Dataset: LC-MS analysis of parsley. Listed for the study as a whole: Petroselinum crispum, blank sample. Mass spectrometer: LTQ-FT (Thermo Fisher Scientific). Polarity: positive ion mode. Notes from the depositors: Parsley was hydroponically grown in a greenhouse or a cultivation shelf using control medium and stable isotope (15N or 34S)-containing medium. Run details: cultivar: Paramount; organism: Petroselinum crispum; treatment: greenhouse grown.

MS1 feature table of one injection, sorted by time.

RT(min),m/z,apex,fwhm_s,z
48.38,581.6113,9.0e4,14,-
48.38,526.2216,8.1e4,21,-
48.38,552.5267,5.5e4,18,-
48.38,442.0242,4.0e4,19,-
48.38,636.3828,3.1e4,15,-
48.41,463.1243,1.3e5,7,1
48.41,520.3160,3.4e4,14,-
48.44,608.3340,7.5e4,18,1
48.44,526.2071,7.3e4,12,-
48.44,523.3489,5.7e4,16,-
48.44,434.2029,3.8e4,10,-
48.47,463.1244,1.3e5,8,1
48.47,652.1784,1.2e5,14,-
48.47,636.4007,1.2e5,14,1
48.47,462.2344,6.6e4,14,1
48.47,680.4085,6.2e4,14,1
48.47,608.3846,5.6e4,14,1
48.47,652.3940,3.8e4,17,-
48.49,629.2986,7.1e4,14,1
48.49,183.0860,4.4e4,31,-
48.49,613.3238,3.4e4,12,-
48.55,787.3614,3.4e4,12,1
48.55,480.4375,3.0e4,12,-
48.55,416.2860,2.6e4,9,-
48.61,183.0863,4.4e4,28,-
48.64,480.4612,4.1e4,17,-
48.64,650.0515,3.7e4,9,-
48.64,399.1653,3.2e4,9,-
48.64,1181.3592,3.1e4,8,-
48.64,613.9298,2.8e4,6,-
48.64,642.2190,2.7e4,13,1
48.67,599.2331,9.0e4,22,-
48.70,434.2024,1.0e5,11,1
48.70,535.1093,5.1e4,13,-
48.70,682.1252,3.7e4,20,-
48.70,721.1989,3.1e4,15,1
48.70,565.1564,2.9e4,28,-
48.73,613.9068,4.5e4,10,-
48.73,850.0156,2.7e4,15,-
48.77,754.4815,9.5e4,15,1
48.77,399.1653,5.0e4,8,1
48.80,650.0114,5.2e4,11,-
48.80,736.6771,4.0e4,13,-
48.87,399.1655,6.9e4,10,1
48.87,581.5782,5.3e4,19,-
48.89,463.1242,1.3e5,17,1
48.89,441.9966,3.0e4,23,-
48.89,291.1339,2.7e4,12,-
48.92,417.1761,1.1e5,15,1
48.92,649.9810,4.6e4,9,-
48.92,462.2342,4.5e4,14,1
48.92,552.4896,2.9e4,9,-
48.92,409.2563,2.6e4,16,-
48.95,680.4076,2.7e4,12,-
48.98,457.2075,1.1e5,17,1
49.01,673.3248,7.3e4,13,1
49.01,644.3502,6.3e4,21,-
49.01,628.3275,6.2e4,19,-
49.01,1381.1893,3.4e4,12,-
49.01,1104.9565,3.1e4,23,-
49.04,581.5682,6.9e4,17,-
49.04,680.4263,6.9e4,14,1
49.04,526.1824,6.2e4,14,-
49.04,613.8755,4.9e4,11,-
49.04,480.4291,4.7e4,25,-
49.04,552.4899,4.0e4,9,-
49.04,724.4349,3.1e4,13,1
49.07,526.1914,5.2e4,13,-
49.07,649.9958,4.7e4,19,-
49.07,564.3420,3.7e4,16,-
49.07,736.6604,3.6e4,14,-
49.07,690.6187,3.3e4,23,-
49.09,652.3547,4.1e4,18,1
49.09,1362.2398,3.6e4,48,1
49.09,480.4370,3.3e4,29,-
49.12,518.2244,6.6e4,13,1
49.12,183.0863,4.8e4,29,-
49.15,650.0051,5.7e4,15,-
49.15,136.2366,4.9e4,29,-
49.15,480.4455,4.1e4,18,-
49.19,1361.2379,6.3e4,46,-
49.22,581.5939,7.4e4,25,-
49.22,526.2097,6.7e4,25,-
49.22,650.0158,6.5e4,23,-
49.22,798.5081,5.4e4,11,1
49.22,613.9071,4.8e4,11,-
49.22,736.6838,4.8e4,15,-
49.22,690.6413,4.2e4,25,-
49.22,690.6275,3.8e4,13,-
49.22,552.5070,3.8e4,16,-
49.22,442.0185,3.6e4,18,-
49.22,850.0114,3.1e4,19,-
49.22,549.1250,3.1e4,20,-
49.22,681.1097,2.7e4,20,-
49.26,552.5213,3.9e4,18,-
49.26,446.1473,3.1e4,19,-
49.26,700.2101,2.9e4,20,1
49.28,581.5851,6.5e4,15,-
49.28,526.1941,5.3e4,18,-
49.28,446.1577,4.5e4,19,-
49.28,480.4409,4.1e4,13,-
49.28,613.8880,4.1e4,25,-
49.28,736.6679,3.8e4,15,-
49.28,488.1767,2.7e4,10,-
49.31,526.2032,7.3e4,11,-
49.31,523.3488,7.2e4,11,1
49.31,480.4522,5.1e4,28,-
49.31,474.1976,5.0e4,17,1
49.31,467.0957,5.0e4,17,-
49.31,613.9011,4.8e4,11,-
49.31,464.2494,4.5e4,9,1
49.31,679.2560,4.1e4,17,1
49.31,1105.0042,3.7e4,19,-
49.31,552.5117,3.7e4,12,-
49.31,409.2724,2.8e4,32,-
49.31,540.3752,2.6e4,11,-
49.34,650.0247,5.0e4,9,-
49.34,460.3123,3.6e4,15,1
49.34,451.1217,3.4e4,16,-
49.34,466.2653,2.8e4,14,-
49.34,497.1145,2.8e4,13,-
49.34,789.3010,2.6e4,23,-
49.37,393.1186,1.2e5,17,1
49.37,183.0864,4.7e4,30,-
49.37,677.1942,4.1e4,13,1
49.37,857.2744,3.4e4,13,-
49.37,736.6987,3.1e4,15,-
49.37,682.1280,2.8e4,21,-
49.37,650.0363,2.7e4,12,-
49.40,526.2298,4.5e4,7,-
49.40,464.2497,3.8e4,10,1
49.40,526.2232,3.6e4,14,-
49.40,581.6126,3.6e4,12,-
49.40,480.4716,2.7e4,5,-
49.45,183.0860,4.2e4,16,-
49.45,696.3764,2.6e4,16,1
49.45,736.6675,2.6e4,12,-
49.45,651.1177,2.6e4,37,-
49.45,745.0957,2.6e4,8,-
49.51,696.3975,1.1e5,14,1
49.51,526.1736,4.7e4,9,-
49.51,649.9785,4.1e4,10,-
49.51,331.1950,3.7e4,10,2
49.51,690.6000,2.9e4,10,-
49.51,538.3596,2.6e4,12,-
49.54,1331.3193,1.3e5,24,1
49.54,661.3842,1.2e5,14,1
49.54,717.3506,5.3e4,12,1
49.54,649.9988,3.4e4,15,-
49.54,594.2406,3.1e4,16,1
49.54,339.7084,2.9e4,14,2
49.54,613.8907,2.6e4,10,-
49.56,652.1402,3.3e4,60,-
49.59,526.2108,4.2e4,7,-
49.59,436.2182,2.7e4,22,-
49.59,331.1950,2.7e4,6,-
49.62,608.3681,4.9e4,15,1
49.62,480.4549,3.4e4,64,-
49.66,1417.3203,1.2e5,17,1
49.66,677.2831,6.9e4,17,1
49.69,526.2182,4.2e4,10,-
49.69,613.9202,3.3e4,18,-
49.69,480.4619,3.0e4,13,-
49.72,1165.2903,5.0e4,15,1
49.75,1473.3106,1.2e5,15,1
49.79,584.2557,6.8e4,15,1
49.79,607.1669,5.4e4,15,1
49.79,526.2032,3.9e4,10,-
49.79,480.4479,3.0e4,10,-
49.82,1387.3076,7.6e4,23,1
49.82,425.0930,3.6e4,28,-
49.82,513.1607,2.7e4,19,1
49.85,581.5972,5.7e4,50,-
49.85,530.1875,4.8e4,19,1
49.85,526.2098,4.1e4,19,-
49.85,613.9071,3.0e4,26,-
49.85,1099.4269,2.8e4,19,1
49.88,440.2493,4.0e4,13,-
49.88,1301.3078,3.9e4,48,-
49.88,995.3052,3.5e4,13,1
49.88,581.5668,2.8e4,9,-
49.90,483.1350,2.8e4,17,-
49.94,545.2027,4.0e4,15,1
49.94,654.2979,3.7e4,19,1
49.94,665.1876,2.5e4,13,1
49.97,353.2082,4.4e4,13,2
49.97,510.2549,2.9e4,21,-
50.00,361.7215,7.5e4,13,2
50.00,565.1560,7.1e4,55,1
50.00,379.2401,5.2e4,15,2
50.00,705.4102,4.9e4,13,1
50.00,526.2006,4.2e4,11,-
50.00,581.5873,4.1e4,21,-
50.00,650.0083,3.8e4,11,-
50.00,183.0864,3.8e4,26,-
50.00,761.3769,3.1e4,13,1
50.00,480.4448,2.9e4,17,-
50.00,613.8972,2.8e4,34,-
50.00,552.5102,2.6e4,19,-
50.03,1302.3113,3.1e4,45,-
